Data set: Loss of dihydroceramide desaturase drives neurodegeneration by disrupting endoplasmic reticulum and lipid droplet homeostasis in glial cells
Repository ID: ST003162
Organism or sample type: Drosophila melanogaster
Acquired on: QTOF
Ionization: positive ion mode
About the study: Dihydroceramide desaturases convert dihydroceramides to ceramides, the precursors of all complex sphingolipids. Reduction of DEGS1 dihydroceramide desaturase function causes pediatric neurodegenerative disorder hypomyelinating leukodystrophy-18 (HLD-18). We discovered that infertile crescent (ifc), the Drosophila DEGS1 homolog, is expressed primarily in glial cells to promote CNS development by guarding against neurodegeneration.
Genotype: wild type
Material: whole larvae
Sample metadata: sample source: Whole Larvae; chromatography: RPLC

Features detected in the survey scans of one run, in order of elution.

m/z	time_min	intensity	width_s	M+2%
1008.739	9.29	1.4e3	6	-
513.388	9.33	3.3e3	7	-
418.878	9.34	3.8e3	436	-
343.147	9.34	1.3e3	49	-
491.876	9.39	1.5e3	6	-
964.714	9.41	2.1e3	6	-
491.375	9.42	2.8e3	6	-
369.257	9.43	2.5e3	81	-
554.463	9.46	1.6e3	7	-
469.363	9.50	2.0e3	5	-
920.686	9.52	1.8e3	7	-
453.229	9.54	2.4e3	80	-
482.416	9.56	1.6e3	11	-
304.888	9.58	1.4e3	67	-
539.349	9.59	7.6e3	6	-
555.324	9.59	1.8e3	6	-
517.367	9.60	4.6e3	6	15
618.487	9.60	2.0e3	6	-
274.156	9.60	1.6e3	33	-
387.304	9.62	1.7e3	6	-
876.662	9.63	1.9e3	6	-
227.206	9.64	1.7e3	103	-
430.365	9.64	1.4e3	6	-
510.436	9.65	1.9e3	7	-
228.197	9.68	2.3e3	7	-
355.242	9.70	1.9e3	106	-
832.635	9.73	1.8e3	7	-
455.335	9.74	1.4e3	5	-
466.410	9.79	1.7e3	7	-
411.326	9.81	2.2e3	6	-
788.608	9.85	1.8e3	6	-
131.163	9.86	2.6e3	84	-
94.040	9.87	1.6e3	7	-
241.222	9.89	3.7e3	104	-
644.502	9.91	1.9e3	7	-
565.364	9.93	6.3e3	7	-
413.321	9.93	1.8e3	7	-
543.382	9.93	4.2e3	6	16
114.091	9.93	2.1e3	7	-
581.338	9.93	1.6e3	6	-
